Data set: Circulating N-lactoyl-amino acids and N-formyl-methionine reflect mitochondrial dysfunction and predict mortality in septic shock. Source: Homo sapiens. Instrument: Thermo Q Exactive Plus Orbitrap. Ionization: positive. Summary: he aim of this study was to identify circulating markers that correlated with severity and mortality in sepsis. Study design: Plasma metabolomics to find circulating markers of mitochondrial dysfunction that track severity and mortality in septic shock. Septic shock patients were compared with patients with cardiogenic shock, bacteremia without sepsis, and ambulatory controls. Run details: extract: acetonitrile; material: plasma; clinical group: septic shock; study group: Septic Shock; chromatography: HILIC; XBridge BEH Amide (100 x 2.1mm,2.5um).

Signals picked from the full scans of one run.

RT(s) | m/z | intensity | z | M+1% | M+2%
157 | 230.140 | 6.1e4 | - | - | -
158 | 98.060 | 1.8e5 | - | - | -
158 | 90.037 | 1.1e5 | - | - | -
158 | 132.048 | 9.2e4 | - | - | -
158 | 126.022 | 8.5e4 | - | - | -
158 | 140.082 | 7.1e4 | - | - | -
158 | 519.297 | 6.9e4 | - | - | -
159 | 150.058 | 1.2e6 | - | - | -
159 | 330.227 | 1.8e5 | 1 | 18 | -
159 | 113.071 | 1.1e5 | - | - | -
159 | 152.054 | 7.0e4 | - | - | -
159 | 198.149 | 6.9e4 | - | - | -
159 | 180.088 | 6.1e4 | - | - | -
162 | 966.616 | 2.3e5 | 1 | 41 | 15
162 | 384.274 | 2.1e5 | - | - | -
162 | 356.243 | 1.9e5 | - | - | -
162 | 533.283 | 1.5e5 | - | - | -
162 | 533.368 | 1.5e5 | - | - | -
162 | 85.028 | 1.3e5 | - | - | -
162 | 199.083 | 1.2e5 | - | - | -
162 | 515.314 | 8.9e4 | - | - | -
162 | 172.040 | 8.8e4 | - | - | -
162 | 393.152 | 6.6e4 | - | - | -
162 | 128.062 | 6.3e4 | - | - | -
162 | 108.048 | 5.5e4 | - | - | -
162 | 249.149 | 4.7e4 | - | - | -
163 | 74.096 | 4.5e5 | - | - | -
163 | 300.217 | 4.4e5 | 1 | 19 | -
163 | 128.082 | 3.7e5 | - | - | -
163 | 518.294 | 1.5e5 | - | - | -
163 | 533.293 | 1.2e5 | - | - | -
163 | 463.232 | 1.2e5 | 1 | 24 | -
163 | 591.367 | 7.0e4 | 1 | 51 | -
163 | 533.380 | 6.7e4 | - | - | -
163 | 129.070 | 4.6e4 | - | - | -
165 | 434.317 | 1.9e5 | 1 | 17 | -
165 | 158.081 | 1.6e5 | - | - | -
165 | 211.119 | 1.2e5 | - | - | -
165 | 500.283 | 1.1e5 | - | - | -
165 | 135.080 | 6.2e4 | - | - | -
165 | 817.291 | 5.0e4 | - | - | -
165 | 464.263 | 4.9e4 | - | - | -
165 | 144.066 | 4.9e4 | - | - | -
166 | 358.259 | 7.1e5 | 1 | 20 | -
166 | 167.093 | 4.3e5 | 1 | 12 | 5
166 | 142.061 | 2.8e5 | - | - | -
166 | 245.096 | 2.3e5 | - | - | -
166 | 154.097 | 9.1e4 | - | - | -
166 | 316.223 | 4.6e4 | - | - | -
167 | 495.379 | 5.5e5 | 1 | 34 | 8
167 | 329.218 | 8.8e4 | - | - | -
169 | 235.119 | 2.5e5 | 1 | 14 | -
169 | 174.087 | 1.5e5 | - | - | -
169 | 212.103 | 1.1e5 | - | - | -
169 | 146.081 | 1.0e5 | - | - | -
170 | 248.168 | 1.4e5 | - | - | -
171 | 271.165 | 1.0e6 | 1 | 14 | -
171 | 167.074 | 2.6e5 | 1 | 11 | -
171 | 312.207 | 7.0e4 | - | - | -
171 | 290.230 | 7.0e4 | - | - | -
171 | 231.142 | 4.8e4 | - | - | -
172 | 137.046 | 2.0e5 | - | - | -
172 | 115.050 | 1.6e5 | - | - | -
172 | 266.175 | 1.5e5 | - | - | -
172 | 555.258 | 8.1e4 | - | - | -
172 | 428.069 | 6.7e4 | - | - | -
172 | 198.062 | 5.7e4 | - | - | -
172 | 481.364 | 5.4e4 | - | - | -
172 | 201.087 | 5.3e4 | - | - | -
173 | 143.082 | 5.7e5 | 1 | 6 | -
173 | 360.274 | 5.2e5 | 1 | 23 | -
173 | 161.092 | 2.6e5 | - | - | -
173 | 314.171 | 2.1e5 | 1 | 13 | -
173 | 183.074 | 1.5e5 | - | - | -
173 | 416.306 | 1.3e5 | - | - | -
173 | 464.181 | 1.1e5 | - | - | -
173 | 283.129 | 1.1e5 | - | - | -
173 | 132.987 | 1.1e5 | - | - | -
173 | 312.155 | 8.8e4 | - | - | -
173 | 247.108 | 6.9e4 | - | - | -
173 | 135.997 | 6.8e4 | - | - | -
173 | 290.223 | 6.7e4 | - | - | -
173 | 170.060 | 6.6e4 | - | - | -
173 | 491.166 | 6.1e4 | - | - | -
175 | 114.091 | 4.9e5 | - | - | -
175 | 162.058 | 1.4e5 | - | - | -
175 | 585.264 | 1.2e5 | 1 | 33 | -
175 | 500.297 | 1.2e5 | - | - | -
175 | 105.066 | 6.8e4 | - | - | -
175 | 146.980 | 6.1e4 | - | - | -
175 | 408.180 | 5.7e4 | - | - | -
175 | 523.288 | 5.5e4 | - | - | -
175 | 148.076 | 5.2e4 | - | - | -
175 | 122.096 | 4.8e4 | - | - | -
175 | 197.001 | 4.8e4 | - | - | -
175 | 209.104 | 4.6e4 | - | - | -
176 | 190.050 | 6.0e5 | 1 | 12 | -
176 | 180.066 | 2.6e5 | - | - | -
176 | 105.034 | 2.1e5 | - | - | -
176 | 334.124 | 1.4e5 | - | - | -
176 | 639.364 | 1.1e5 | 1 | 56 | -
176 | 576.236 | 4.7e4 | - | - | -
177 | 965.613 | 3.8e5 | - | - | -
177 | 554.254 | 2.7e5 | - | - | -
177 | 208.097 | 1.1e5 | - | - | -
177 | 245.186 | 8.6e4 | - | - | -
177 | 139.087 | 7.7e4 | - | - | -
177 | 269.150 | 7.6e4 | - | - | -
177 | 181.053 | 7.5e4 | - | - | -
177 | 187.108 | 7.2e4 | - | - | -
177 | 252.123 | 7.2e4 | - | - | -
177 | 448.305 | 6.8e4 | - | - | -
177 | 100.039 | 6.2e4 | - | - | -
177 | 155.070 | 5.0e4 | - | - | -
177 | 310.132 | 4.7e4 | - | - | -
178 | 259.165 | 5.2e5 | 1 | 13 | -
178 | 281.113 | 4.9e5 | 1 | 18 | -
178 | 490.207 | 4.2e5 | 1 | 33 | -
178 | 479.229 | 3.6e5 | 1 | 27 | -
178 | 899.635 | 2.9e5 | 1 | 60 | 20
178 | 531.310 | 1.9e5 | - | - | -
178 | 315.134 | 1.8e5 | 1 | 20 | -
178 | 732.418 | 1.4e5 | 1 | 48 | -
178 | 743.292 | 9.5e4 | 1 | 38 | -
178 | 346.259 | 8.5e4 | - | - | -
178 | 364.142 | 8.2e4 | - | - | -
178 | 243.134 | 8.0e4 | - | - | -
178 | 202.144 | 7.9e4 | - | - | -
178 | 346.132 | 7.6e4 | - | - | -
178 | 734.438 | 6.6e4 | - | - | -
178 | 482.287 | 6.2e4 | - | - | -
178 | 289.252 | 4.8e4 | - | - | -
178 | 222.112 | 4.7e4 | - | - | -
178 | 210.114 | 4.6e4 | - | - | -
180 | 112.051 | 8.3e5 | 1 | 4 | -
180 | 434.327 | 3.7e5 | 1 | 31 | -
180 | 166.072 | 2.9e5 | - | - | -
180 | 337.142 | 1.9e5 | - | - | -
180 | 197.084 | 1.7e5 | - | - | -
180 | 195.077 | 1.7e5 | - | - | -
180 | 735.416 | 1.4e5 | 1 | 41 | -
180 | 987.595 | 1.1e5 | 1 | 61 | -
180 | 144.982 | 1.0e5 | - | - | -
180 | 800.415 | 7.8e4 | - | - | -
180 | 301.118 | 7.8e4 | - | - | -
180 | 135.092 | 7.2e4 | - | - | -
180 | 245.092 | 6.9e4 | - | - | -
180 | 477.213 | 6.7e4 | - | - | -
181 | 508.375 | 1.0e6 | 1 | 31 | 6
181 | 475.171 | 6.0e5 | 1 | 30 | -
181 | 141.139 | 2.0e5 | - | - | -
181 | 120.044 | 1.8e5 | - | - | -
181 | 308.185 | 1.6e5 | - | - | -
181 | 152.059 | 7.7e4 | - | - | -
181 | 398.305 | 7.0e4 | - | - | -
181 | 185.092 | 6.5e4 | - | - | -
181 | 430.295 | 6.0e4 | - | - | -
181 | 182.081 | 5.8e4 | - | - | -
181 | 571.396 | 5.6e4 | - | - | -
181 | 653.382 | 5.2e4 | - | - | -
181 | 484.290 | 4.9e4 | - | - | -
182 | 186.051 | 8.1e5 | 1 | 6 | -
182 | 759.287 | 4.7e5 | - | - | -
182 | 341.157 | 4.3e5 | 1 | 14 | -
182 | 488.277 | 3.6e5 | 1 | 35 | -
182 | 246.109 | 3.2e5 | 1 | 8 | -
182 | 560.263 | 2.3e5 | 1 | 26 | -
182 | 136.062 | 2.0e5 | - | - | -
182 | 554.144 | 1.7e5 | 1 | 32 | -
182 | 582.246 | 1.3e5 | - | - | -
182 | 202.180 | 1.2e5 | - | - | -
182 | 921.618 | 1.2e5 | 1 | 58 | -
182 | 145.076 | 7.7e4 | - | - | -
182 | 280.115 | 7.6e4 | - | - | -
182 | 174.076 | 5.7e4 | - | - | -
183 | 130.050 | 8.6e4 | - | - | -
183 | 175.054 | 7.2e4 | - | - | -
183 | 754.399 | 4.8e4 | - | - | -
184 | 308.085 | 4.0e5 | 1 | 13 | -
184 | 281.147 | 1.3e5 | - | - | -
186 | 218.048 | 7.3e5 | 1 | 9 | 4
186 | 305.086 | 7.0e5 | 1 | 11 | -
186 | 122.081 | 5.2e5 | - | - | -
186 | 315.203 | 2.5e5 | 1 | 15 | -
186 | 321.060 | 2.2e5 | - | - | -
186 | 293.147 | 1.7e5 | - | - | -
186 | 295.106 | 1.7e5 | - | - | -
186 | 324.059 | 1.7e5 | - | - | -
186 | 303.095 | 1.5e5 | 1 | 16 | -
186 | 359.124 | 1.4e5 | - | - | -
186 | 100.112 | 1.3e5 | - | - | -
186 | 605.236 | 1.0e5 | 1 | 30 | -
186 | 586.360 | 9.7e4 | - | - | -
186 | 528.316 | 8.3e4 | - | - | -
186 | 200.997 | 7.7e4 | - | - | -
186 | 121.065 | 7.4e4 | - | - | -
186 | 386.124 | 6.1e4 | - | - | -
186 | 201.022 | 4.8e4 | - | - | -
187 | 175.002 | 5.8e5 | - | - | -
187 | 104.992 | 2.1e5 | - | - | -
187 | 174.103 | 1.7e5 | - | - | -
187 | 199.001 | 1.7e5 | - | - | -
187 | 160.031 | 1.6e5 | - | - | -
187 | 494.285 | 1.4e5 | 1 | 27 | -
187 | 235.108 | 1.4e5 | - | - | -
187 | 305.197 | 9.1e4 | - | - | -
188 | 138.043 | 2.9e5 | - | - | -
188 | 531.220 | 2.1e5 | 1 | 29 | -
188 | 641.308 | 1.2e5 | - | - | -
188 | 226.069 | 1.2e5 | - | - | -
188 | 478.196 | 8.8e4 | - | - | -
188 | 224.029 | 8.7e4 | - | - | -
188 | 402.285 | 7.9e4 | - | - | -
188 | 262.012 | 7.3e4 | - | - | -
188 | 781.269 | 6.3e4 | 1 | 57 | -
188 | 130.065 | 5.7e4 | - | - | -
189 | 526.265 | 6.8e5 | 1 | 32 | -
189 | 138.055 | 3.0e5 | - | - | -
189 | 188.071 | 2.7e5 | 1 | 14 | -
189 | 125.071 | 1.9e5 | - | - | -
189 | 186.076 | 1.6e5 | - | - | -
189 | 132.066 | 1.3e5 | - | - | -
189 | 195.099 | 9.2e4 | - | - | -
189 | 273.084 | 9.1e4 | - | - | -
189 | 202.086 | 7.8e4 | - | - | -
189 | 127.123 | 6.8e4 | - | - | -
189 | 110.035 | 6.1e4 | - | - | -
191 | 257.113 | 9.2e5 | 1 | 12 | -
191 | 396.162 | 5.1e5 | - | - | -
191 | 563.380 | 2.8e5 | - | - | -
191 | 96.922 | 1.5e5 | - | - | -
191 | 82.945 | 1.5e5 | - | - | -
191 | 399.162 | 1.2e5 | - | - | -
191 | 576.258 | 7.4e4 | - | - | -
191 | 275.205 | 6.8e4 | - | - | -
192 | 113.034 | 7.9e5 | - | - | -
192 | 370.208 | 7.3e5 | - | - | -
192 | 80.948 | 4.0e5 | - | - | -
192 | 193.163 | 3.3e5 | - | - | -
192 | 158.118 | 2.2e5 | - | - | -
192 | 245.077 | 1.5e5 | - | - | -
193 | 370.172 | 1.2e6 | 1 | 9 | -
193 | 114.106 | 1.1e6 | - | - | -
193 | 114.049 | 8.0e5 | - | - | -
193 | 227.108 | 3.2e5 | - | - | -
193 | 227.009 | 1.8e5 | - | - | -
193 | 613.282 | 1.0e5 | - | - | -
194 | 274.201 | 5.1e5 | - | - | -
194 | 603.265 | 4.0e5 | - | - | -
194 | 268.104 | 2.6e5 | - | - | -
194 | 765.332 | 1.6e5 | - | - | -
194 | 479.202 | 1.5e5 | - | - | -
194 | 696.313 | 1.2e5 | - | - | -
194 | 549.320 | 1.2e5 | - | - | -
194 | 328.211 | 7.4e4 | - | - | -
195 | 339.141 | 1.1e6 | 1 | 14 | -
195 | 114.733 | 6.9e5 | - | - | -
195 | 113.404 | 6.8e5 | - | - | -
195 | 152.022 | 6.1e5 | - | - | -
195 | 307.065 | 3.6e5 | - | - | -
195 | 155.093 | 2.3e5 | - | - | -
195 | 394.172 | 1.6e5 | - | - | -
195 | 213.134 | 1.5e5 | - | - | -
195 | 86.070 | 1.2e5 | - | - | -
195 | 92.037 | 1.2e5 | - | - | -
195 | 372.224 | 1.1e5 | - | - | -
196 | 226.082 | 5.6e5 | - | - | -
196 | 371.166 | 4.1e5 | - | - | -
196 | 760.290 | 2.0e5 | - | - | -
196 | 258.108 | 1.5e5 | - | - | -
196 | 256.300 | 1.4e5 | - | - | -
196 | 71.048 | 1.3e5 | - | - | -
198 | 114.051 | 1.2e6 | - | - | -
198 | 114.075 | 1.1e6 | - | - | -
198 | 114.734 | 4.1e5 | - | - | -
198 | 227.163 | 2.0e5 | - | - | -
198 | 227.012 | 2.0e5 | - | - | -
199 | 279.131 | 5.5e5 | - | - | -
199 | 86.071 | 3.5e5 | - | - | -
199 | 99.043 | 3.5e5 | - | - | -
199 | 302.196 | 3.3e5 | - | - | -
199 | 300.155 | 3.2e5 | - | - | -
199 | 228.116 | 1.4e5 | - | - | -
200 | 114.081 | 1.2e6 | - | - | -
200 | 330.227 | 1.2e6 | 1 | 19 | -
200 | 358.208 | 2.1e5 | - | - | -
200 | 425.189 | 2.1e5 | - | - | -
200 | 200.074 | 1.5e5 | - | - | -
201 | 114.108 | 9.8e5 | - | - | -
201 | 114.085 | 7.2e5 | - | - | -
201 | 356.192 | 3.5e5 | - | - | -
201 | 127.123 | 1.6e5 | - | - | -
201 | 167.070 | 1.5e5 | - | - | -
202 | 124.087 | 3.9e5 | - | - | -
202 | 259.165 | 1.5e5 | - | - | -
202 | 255.145 | 1.3e5 | - | - | -
202 | 79.449 | 9.6e4 | - | - | -
202 | 782.568 | 5.6e4 | - | - | -
203 | 312.130 | 1.2e6 | 1 | 13 | -
203 | 272.186 | 2.4e5 | - | - | -
203 | 532.294 | 1.0e5 | - | - | -
203 | 286.127 | 9.6e4 | - | - | -
203 | 514.284 | 5.7e4 | - | - | -
203 | 300.142 | 5.6e4 | - | - | -
205 | 180.088 | 4.7e5 | - | - | -
205 | 156.077 | 2.2e5 | - | - | -
205 | 514.337 | 1.5e5 | 1 | 31 | -
205 | 476.174 | 9.8e4 | - | - | -
205 | 269.074 | 6.4e4 | - | - | -
205 | 175.071 | 5.0e4 | - | - | -
206 | 142.086 | 1.1e6 | - | - | -
206 | 194.118 | 4.8e5 | 1 | 13 | -
206 | 229.082 | 4.0e5 | - | - | -
206 | 133.050 | 2.1e5 | - | - | -
206 | 160.133 | 1.7e5 | - | - | -
206 | 299.237 | 1.4e5 | - | - | -
206 | 328.212 | 1.3e5 | - | - | -
206 | 528.317 | 1.2e5 | - | - | -
206 | 181.061 | 1.2e5 | - | - | -
206 | 285.258 | 9.2e4 | - | - | -
206 | 346.204 | 8.2e4 | - | - | -
206 | 114.128 | 8.2e4 | - | - | -
206 | 585.270 | 6.9e4 | - | - | -
206 | 402.285 | 6.1e4 | - | - | -
206 | 248.128 | 5.4e4 | - | - | -
207 | 175.054 | 1.6e5 | - | - | -
207 | 211.071 | 1.6e5 | - | - | -
207 | 157.061 | 1.5e5 | - | - | -
207 | 97.028 | 1.2e5 | - | - | -
207 | 549.321 | 1.0e5 | - | - | -
207 | 83.085 | 9.7e4 | - | - | -
208 | 125.164 | 5.1e5 | - | - | -
208 | 159.051 | 1.7e5 | - | - | -
208 | 179.147 | 1.4e5 | - | - | -
208 | 120.011 | 1.4e5 | - | - | -
208 | 176.128 | 1.2e5 | - | - | -
208 | 254.118 | 1.2e5 | - | - | -
208 | 318.228 | 1.2e5 | - | - | -
208 | 479.229 | 6.6e4 | - | - | -
208 | 152.057 | 6.0e4 | - | - | -
208 | 188.092 | 5.0e4 | - | - | -
208 | 240.123 | 4.9e4 | - | - | -
208 | 169.061 | 4.7e4 | - | - | -
209 | 116.107 | 1.1e6 | 1 | 6 | -
209 | 91.054 | 3.1e5 | - | - | -
209 | 139.050 | 3.1e5 | - | - | -
209 | 259.093 | 2.5e5 | - | - | -
209 | 111.055 | 1.7e5 | - | - | -
209 | 122.024 | 9.0e4 | - | - | -
209 | 206.102 | 8.4e4 | - | - | -
209 | 130.159 | 6.3e4 | - | - | -
209 | 128.143 | 5.2e4 | - | - | -
209 | 233.128 | 4.8e4 | - | - | -
211 | 224.128 | 8.2e4 | - | - | -
211 | 110.071 | 7.3e4 | - | - | -
211 | 143.082 | 6.8e4 | - | - | -
211 | 223.071 | 6.1e4 | - | - | -
211 | 140.034 | 5.2e4 | - | - | -
211 | 404.301 | 4.6e4 | - | - | -
212 | 603.293 | 2.0e5 | - | - | -
212 | 376.096 | 1.8e5 | - | - | -
212 | 377.145 | 1.5e5 | - | - | -
212 | 122.096 | 1.2e5 | - | - | -
212 | 621.303 | 1.2e5 | - | - | -
212 | 88.064 | 7.9e4 | - | - | -
212 | 182.052 | 7.3e4 | - | - | -
213 | 126.066 | 9.4e5 | 1 | 7 | -
213 | 150.113 | 8.3e5 | 1 | 7 | -
213 | 258.170 | 3.5e5 | 1 | 14 | -
213 | 133.032 | 3.4e5 | - | - | -
213 | 154.072 | 2.8e5 | - | - | -
213 | 188.128 | 1.4e5 | - | - | -
213 | 102.128 | 1.4e5 | - | - | -
213 | 487.284 | 1.2e5 | - | - | -
213 | 315.134 | 1.1e5 | - | - | -
213 | 99.044 | 8.2e4 | - | - | -
213 | 115.021 | 6.0e4 | - | - | -
213 | 346.038 | 4.5e4 | - | - | -
214 | 583.255 | 7.0e5 | 1 | 41 | -
214 | 298.115 | 4.4e5 | 1 | 13 | -
214 | 285.027 | 1.5e5 | - | - | -
214 | 244.093 | 1.2e5 | - | - | -
214 | 207.049 | 9.8e4 | - | - | -
214 | 374.254 | 8.1e4 | - | - | -
214 | 103.021 | 5.6e4 | - | - | -
214 | 581.239 | 5.4e4 | - | - | -
216 | 342.044 | 1.1e6 | - | - | -
216 | 485.268 | 9.0e5 | 1 | 27 | -
216 | 112.051 | 4.6e5 | - | - | -
216 | 328.143 | 2.9e5 | - | - | -
216 | 158.118 | 1.2e5 | - | - | -
216 | 197.129 | 1.1e5 | - | - | -
216 | 129.055 | 1.0e5 | - | - | -
216 | 497.293 | 1.0e5 | - | - | -
216 | 111.092 | 7.9e4 | - | - | -
216 | 355.079 | 7.7e4 | - | - | -
217 | 227.175 | 3.6e5 | - | - | -
217 | 182.067 | 2.9e5 | - | - | -
217 | 192.069 | 2.1e5 | - | - | -
217 | 232.044 | 1.5e5 | - | - | -
